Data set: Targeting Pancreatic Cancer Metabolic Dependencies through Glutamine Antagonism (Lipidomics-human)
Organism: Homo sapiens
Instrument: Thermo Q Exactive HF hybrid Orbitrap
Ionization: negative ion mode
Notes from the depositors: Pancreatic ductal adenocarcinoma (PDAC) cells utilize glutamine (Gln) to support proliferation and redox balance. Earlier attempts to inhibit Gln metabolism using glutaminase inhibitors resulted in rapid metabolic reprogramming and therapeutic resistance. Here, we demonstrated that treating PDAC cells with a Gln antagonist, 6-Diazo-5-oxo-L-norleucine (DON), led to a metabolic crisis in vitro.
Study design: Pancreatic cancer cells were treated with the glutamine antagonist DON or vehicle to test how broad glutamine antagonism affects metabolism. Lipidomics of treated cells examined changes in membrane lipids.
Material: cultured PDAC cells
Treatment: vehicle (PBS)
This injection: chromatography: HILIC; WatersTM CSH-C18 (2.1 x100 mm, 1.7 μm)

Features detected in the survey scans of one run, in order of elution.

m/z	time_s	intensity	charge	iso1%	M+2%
174.098	10	1.9e4	-	-	-
150.001	12	7.9e4	-	-	-
135.044	12	7.3e4	-	-	-
158.125	12	3.9e4	-	-	-
77.759	12	2.7e4	-	-	-
72.008	12	2.2e4	-	-	-
92.020	14	8.4e4	-	-	-
91.005	14	5.9e4	-	-	-
94.963	14	3.7e4	-	-	-
121.503	14	3.6e4	-	-	-
131.071	14	2.7e4	-	-	-
77.737	14	2.6e4	-	-	-
93.017	15	5.1e4	-	-	-
164.071	15	3.4e4	-	-	-
82.029	18	8.6e4	-	-	-
148.051	19	8.4e4	-	-	-
175.062	19	4.1e4	-	-	-
124.050	19	3.4e4	-	-	-
121.505	19	3.1e4	-	-	-
190.072	19	2.9e4	-	-	-
121.039	19	2.7e4	-	-	-
194.905	21	5.6e4	-	-	-
146.072	21	3.5e4	-	-	-
91.006	21	3.0e4	-	-	-
111.019	21	2.4e4	-	-	-
106.020	22	8.4e4	-	-	-
162.065	22	2.0e4	-	-	-
77.737	23	2.4e4	-	-	-
129.091	23	1.9e4	-	-	-
121.503	25	3.9e4	-	-	-
121.458	25	3.7e4	-	-	-
100.985	25	2.6e4	-	-	-
77.758	25	2.4e4	-	-	-
135.067	25	2.4e4	-	-	-
162.959	26	1.1e5	-	-	-
105.935	26	5.5e4	-	-	-
77.760	26	4.0e4	-	-	-
108.019	26	3.1e4	-	-	-
77.770	26	2.9e4	-	-	-
77.726	26	2.9e4	-	-	-
135.055	26	2.3e4	-	-	-
177.077	27	4.5e4	-	-	-
162.078	27	2.9e4	-	-	-
164.081	27	1.9e4	-	-	-
106.059	29	9.2e4	1	10	55
124.050	29	7.6e4	-	-	-
82.029	30	8.6e4	-	-	-
146.024	30	3.6e4	-	-	-
200.093	30	2.6e4	-	-	-
84.019	30	2.3e4	-	-	-
165.076	30	2.2e4	-	-	-
93.008	30	2.1e4	-	-	-
173.045	30	1.9e4	-	-	-
144.055	31	1.1e5	-	-	-
189.077	31	1.1e5	-	-	-
175.062	31	1.0e5	1	12	-
190.072	31	9.5e4	-	-	-
225.088	31	9.4e4	-	-	-
121.461	31	8.9e4	-	-	-
121.504	31	8.5e4	-	-	-
172.062	31	8.3e4	-	-	-
202.073	31	8.2e4	-	-	-
162.066	31	8.1e4	-	-	-
149.045	31	7.8e4	-	-	-
177.077	31	7.6e4	-	-	-
210.077	31	7.5e4	-	-	-
146.071	31	7.3e4	-	-	-
187.062	31	7.1e4	-	-	-
212.093	31	6.8e4	-	-	-
107.015	31	6.7e4	-	-	-
162.077	31	6.1e4	-	-	-
173.082	31	5.7e4	-	-	-
200.094	31	5.7e4	-	-	-
160.050	31	5.6e4	-	-	-
165.077	31	5.6e4	-	-	-
228.088	31	5.5e4	-	-	-
216.088	31	5.4e4	-	-	-
116.024	31	5.4e4	-	-	-
185.083	31	5.1e4	-	-	-
161.046	31	5.1e4	-	-	-
107.024	31	5.0e4	-	-	-
171.138	31	4.9e4	-	-	-
121.483	31	4.8e4	-	-	-
77.738	31	4.8e4	-	-	-
237.089	31	4.7e4	-	-	-
135.970	31	4.7e4	-	-	-
184.061	31	4.7e4	-	-	-
77.726	31	4.7e4	-	-	-
214.072	31	4.7e4	-	-	-
169.097	31	4.6e4	-	-	-
243.099	31	4.5e4	-	-	-
135.066	31	4.5e4	-	-	-
138.066	31	4.5e4	-	-	-
119.060	31	4.5e4	-	-	-
108.038	31	4.5e4	-	-	-
133.039	31	4.4e4	-	-	-
173.046	31	4.4e4	-	-	-
252.100	31	4.3e4	-	-	-
201.077	31	4.3e4	-	-	-
211.073	31	4.2e4	-	-	-
77.761	31	4.1e4	-	-	-
91.037	31	4.1e4	-	-	-
204.088	31	4.0e4	-	-	-
203.093	31	4.0e4	-	-	-
121.527	31	3.9e4	-	-	-
77.771	31	3.9e4	-	-	-
229.083	31	3.9e4	-	-	-
174.067	31	3.7e4	-	-	-
89.013	31	3.7e4	-	-	-
218.104	31	3.5e4	-	-	-
239.104	31	3.5e4	-	-	-
196.062	31	3.5e4	-	-	-
77.761	31	3.4e4	-	-	-
191.093	31	3.4e4	-	-	-
161.083	31	3.2e4	-	-	-
134.071	31	3.2e4	-	-	-
169.050	31	3.2e4	-	-	-
113.054	31	3.1e4	-	-	-
154.946	31	3.1e4	-	-	-
199.072	31	3.0e4	-	-	-
255.099	31	3.0e4	-	-	-
158.045	31	3.0e4	-	-	-
135.055	31	2.9e4	-	-	-
194.905	31	2.9e4	-	-	-
121.440	31	2.9e4	-	-	-
158.071	31	2.8e4	-	-	-
188.057	31	2.8e4	-	-	-
151.061	31	2.8e4	-	-	-
143.035	31	2.7e4	-	-	-
142.040	31	2.7e4	-	-	-
197.082	31	2.6e4	-	-	-
164.082	31	2.6e4	-	-	-
242.103	31	2.6e4	-	-	-
269.114	31	2.6e4	-	-	-
223.072	31	2.6e4	-	-	-
189.088	31	2.5e4	-	-	-
205.159	31	2.5e4	-	-	-
251.104	31	2.5e4	-	-	-
188.094	31	2.5e4	-	-	-
188.092	31	2.5e4	-	-	-
187.072	31	2.4e4	-	-	-
176.083	31	2.4e4	-	-	-
146.034	31	2.4e4	-	-	-
264.100	31	2.4e4	-	-	-
233.190	31	2.3e4	-	-	-
176.056	31	2.3e4	-	-	-
224.093	31	2.3e4	-	-	-
227.104	31	2.2e4	-	-	-
165.040	31	2.2e4	-	-	-
207.088	31	2.1e4	-	-	-
241.083	31	2.1e4	-	-	-
205.072	31	2.0e4	-	-	-
182.046	31	2.0e4	-	-	-
77.715	31	2.0e4	-	-	-
121.494	31	2.0e4	-	-	-
127.050	31	1.9e4	-	-	-
238.108	31	1.9e4	-	-	-
201.089	31	1.9e4	-	-	-
160.062	31	1.9e4	-	-	-
215.104	31	1.9e4	-	-	-
135.030	31	1.9e4	-	-	-
77.760	33	3.6e4	-	-	-
485.922	33	2.6e4	-	-	-
77.772	33	2.6e4	-	-	-
121.438	33	2.4e4	-	-	-
93.018	34	2.8e4	-	-	-
169.097	35	7.3e4	-	-	-
114.935	35	4.8e4	-	-	-
122.966	35	4.7e4	-	-	-
134.046	35	3.5e4	-	-	-
180.958	35	2.9e4	-	-	-
170.996	35	2.6e4	-	-	-
167.056	35	2.1e4	-	-	-
77.738	37	2.6e4	-	-	-
121.528	38	2.0e4	-	-	-
121.440	38	2.0e4	-	-	-
94.963	39	3.6e4	-	-	-
77.739	39	3.3e4	-	-	-
138.066	41	3.3e4	-	-	-
94.040	41	1.9e4	-	-	-
82.029	42	5.7e4	-	-	-
121.462	43	3.7e4	-	-	-
121.484	43	2.4e4	-	-	-
171.139	43	2.3e4	-	-	-
121.507	45	3.2e4	-	-	-
174.077	45	2.1e4	-	-	-
161.081	45	1.9e4	-	-	-
107.055	46	7.6e4	-	-	-
96.055	46	7.6e4	-	-	-
82.029	46	7.5e4	-	-	-
108.019	46	7.3e4	-	-	-
107.024	46	5.1e4	-	-	-
146.071	46	5.0e4	-	-	-
121.506	46	3.8e4	-	-	-
183.067	46	3.1e4	-	-	-
111.055	46	2.9e4	-	-	-
117.019	46	2.2e4	-	-	-
132.083	46	2.0e4	-	-	-
162.066	47	5.4e4	-	-	-
121.463	47	3.7e4	-	-	-
185.082	47	3.4e4	-	-	-
107.933	47	3.2e4	-	-	-
184.062	47	3.2e4	-	-	-
77.739	47	3.0e4	-	-	-
204.088	47	2.8e4	-	-	-
77.762	47	2.6e4	-	-	-
174.078	47	2.6e4	-	-	-
237.088	47	2.5e4	-	-	-
156.055	47	2.4e4	-	-	-
174.067	47	2.2e4	-	-	-
77.773	47	1.9e4	-	-	-
175.062	49	1.0e5	-	-	-
116.024	49	6.9e4	-	-	-
172.061	49	6.8e4	-	-	-
189.077	49	6.7e4	-	-	-
89.013	49	5.2e4	-	-	-
94.996	49	3.4e4	-	-	-
183.066	49	3.4e4	-	-	-
156.056	49	3.1e4	-	-	-
187.061	49	3.0e4	-	-	-
119.024	49	2.5e4	-	-	-
191.093	49	2.2e4	-	-	-
169.052	49	2.1e4	-	-	-
121.463	50	3.5e4	-	-	-
188.938	50	3.5e4	-	-	-
77.739	50	3.2e4	-	-	-
121.485	50	2.9e4	-	-	-
169.097	51	7.9e4	-	-	-
154.946	51	4.8e4	-	-	-
215.009	51	2.3e4	-	-	-
121.528	51	2.1e4	-	-	-
114.055	51	1.9e4	-	-	-
121.507	53	4.7e4	-	-	-
121.463	53	4.4e4	-	-	-
149.046	53	4.2e4	-	-	-
202.073	53	3.7e4	-	-	-
77.762	53	3.6e4	-	-	-
77.773	53	2.7e4	-	-	-
196.061	53	2.6e4	-	-	-
485.933	53	2.2e4	-	-	-
170.995	53	2.0e4	-	-	-
146.035	53	1.9e4	-	-	-
190.073	54	7.6e4	-	-	-
121.505	54	4.1e4	-	-	-
108.055	54	4.0e4	-	-	-
173.083	54	3.9e4	-	-	-
135.066	54	3.5e4	-	-	-
158.047	54	3.5e4	-	-	-
230.104	54	3.2e4	-	-	-
162.078	54	3.2e4	-	-	-
179.056	54	3.0e4	-	-	-
214.073	54	2.6e4	-	-	-
160.062	54	2.5e4	-	-	-
203.092	54	2.5e4	-	-	-
134.071	54	2.3e4	-	-	-
111.055	54	2.2e4	-	-	-
77.727	54	2.2e4	-	-	-
114.935	57	7.6e4	-	-	-
77.773	57	1.9e4	-	-	-
106.059	58	8.4e4	-	-	-
196.935	58	2.2e4	-	-	-
194.905	58	2.0e4	-	-	-
106.020	59	8.7e4	-	-	-
77.763	61	2.5e4	-	-	-
94.962	63	3.3e4	-	-	-
77.763	63	2.4e4	-	-	-
77.740	63	2.3e4	-	-	-
106.020	65	9.0e4	-	-	-
121.465	65	3.2e4	-	-	-
143.107	65	3.2e4	-	-	-
114.935	68	9.1e4	-	-	-
154.946	68	3.5e4	-	-	-
94.996	68	3.0e4	-	-	-
121.028	68	2.9e4	-	-	-
130.086	68	2.9e4	-	-	-
94.963	68	2.8e4	-	-	-
125.899	69	2.9e4	-	-	-
91.036	69	2.3e4	-	-	-
106.059	72	6.8e4	-	-	-
106.020	73	7.9e4	-	-	-
107.015	73	3.5e4	-	-	-
94.962	73	3.3e4	-	-	-
91.005	73	2.5e4	-	-	-
107.933	76	3.5e4	-	-	-
121.506	76	3.5e4	-	-	-
121.028	76	3.0e4	-	-	-
77.762	76	2.8e4	-	-	-
121.485	76	2.1e4	-	-	-
204.913	76	2.0e4	-	-	-
77.729	76	1.9e4	-	-	-
162.959	77	9.6e4	-	-	-
154.946	77	3.4e4	-	-	-
100.984	77	3.3e4	-	-	-
258.920	77	2.3e4	-	-	-
167.056	77	2.0e4	-	-	-
150.066	78	7.5e4	-	-	-
107.055	78	3.6e4	-	-	-
94.996	78	3.2e4	-	-	-
108.055	78	3.0e4	-	-	-
77.762	78	2.4e4	-	-	-
93.017	78	2.3e4	-	-	-
117.019	78	2.2e4	-	-	-
77.739	78	2.2e4	-	-	-
77.727	78	1.9e4	-	-	-
77.773	80	2.1e4	-	-	-
220.901	80	2.0e4	-	-	-
106.020	81	8.8e4	-	-	-
121.462	81	2.7e4	-	-	-
121.506	81	2.6e4	-	-	-
114.936	82	4.0e4	-	-	-
106.060	84	1.1e5	-	-	-
175.061	84	3.5e4	-	-	-
146.072	84	3.4e4	-	-	-
121.463	84	2.6e4	-	-	-
77.762	84	2.4e4	-	-	-
185.082	84	2.2e4	-	-	-
77.739	84	2.1e4	-	-	-
90.008	89	1.2e5	1	7	-
136.050	89	1.2e5	-	-	-
122.035	89	1.1e5	-	-	-
82.029	89	5.8e4	-	-	-
107.015	89	5.7e4	-	-	-
198.077	89	4.9e4	-	-	-
173.083	89	4.2e4	-	-	-
184.062	89	3.6e4	-	-	-
149.046	89	3.3e4	-	-	-
158.046	89	3.3e4	-	-	-
116.024	89	3.2e4	-	-	-
160.051	89	3.0e4	-	-	-
243.099	89	3.0e4	-	-	-
174.077	89	2.9e4	-	-	-
121.039	89	2.9e4	-	-	-
201.077	89	2.6e4	-	-	-
121.482	89	2.4e4	-	-	-
161.045	89	2.2e4	-	-	-
239.104	89	2.2e4	-	-	-
188.093	89	2.2e4	-	-	-
230.104	89	2.1e4	-	-	-
161.083	89	2.0e4	-	-	-
255.099	89	1.9e4	-	-	-
485.928	89	1.9e4	-	-	-
183.066	91	2.7e4	-	-	-
157.122	92	7.6e4	-	-	-
94.963	92	3.5e4	-	-	-
91.005	92	2.6e4	-	-	-
77.738	92	2.2e4	-	-	-
162.959	94	8.0e4	-	-	-
121.028	94	2.6e4	-	-	-
106.020	95	1.1e5	-	-	-
121.463	95	3.0e4	-	-	-
187.061	95	2.6e4	-	-	-
77.739	95	2.3e4	-	-	-
150.066	96	7.8e4	-	-	-
135.970	96	3.0e4	-	-	-
138.066	96	2.7e4	-	-	-
119.060	96	2.3e4	-	-	-
106.060	98	1.1e5	-	-	-
159.066	98	9.4e4	-	-	-
68.013	98	4.9e4	-	-	-
172.062	98	4.8e4	-	-	-
107.055	98	4.7e4	-	-	-
107.024	98	3.4e4	-	-	-
94.996	98	3.1e4	-	-	-
135.067	98	2.8e4	-	-	-
91.036	98	2.6e4	-	-	-
111.055	98	2.2e4	-	-	-
117.019	98	2.2e4	-	-	-
77.728	98	2.0e4	-	-	-
158.071	98	2.0e4	-	-	-
112.984	99	3.8e4	-	-	-
121.507	99	3.7e4	-	-	-
130.086	99	2.1e4	-	-	-
126.904	100	4.5e4	-	-	-
177.077	102	4.5e4	-	-	-
94.963	102	3.7e4	-	-	-
77.740	102	2.4e4	-	-	-
204.912	102	2.1e4	-	-	-
121.486	102	2.0e4	-	-	-
136.050	103	1.1e5	-	-	-
150.066	103	6.8e4	-	-	-
108.019	103	5.4e4	-	-	-
121.463	103	4.3e4	-	-	-
162.066	103	3.9e4	-	-	-
173.082	103	3.2e4	-	-	-
77.739	103	3.0e4	-	-	-
77.762	103	3.0e4	-	-	-
187.061	103	2.6e4	-	-	-
91.005	103	2.6e4	-	-	-
121.506	103	2.1e4	-	-	-
173.046	103	2.1e4	-	-	-
485.935	103	2.0e4	-	-	-
198.077	106	5.9e4	-	-	-
175.062	106	4.9e4	-	-	-
121.039	106	3.0e4	-	-	-
77.762	106	2.6e4	-	-	-
161.083	106	2.0e4	-	-	-
144.056	107	4.4e4	-	-	-
121.508	107	4.0e4	-	-	-
183.067	107	2.9e4	-	-	-
108.055	107	2.8e4	-	-	-
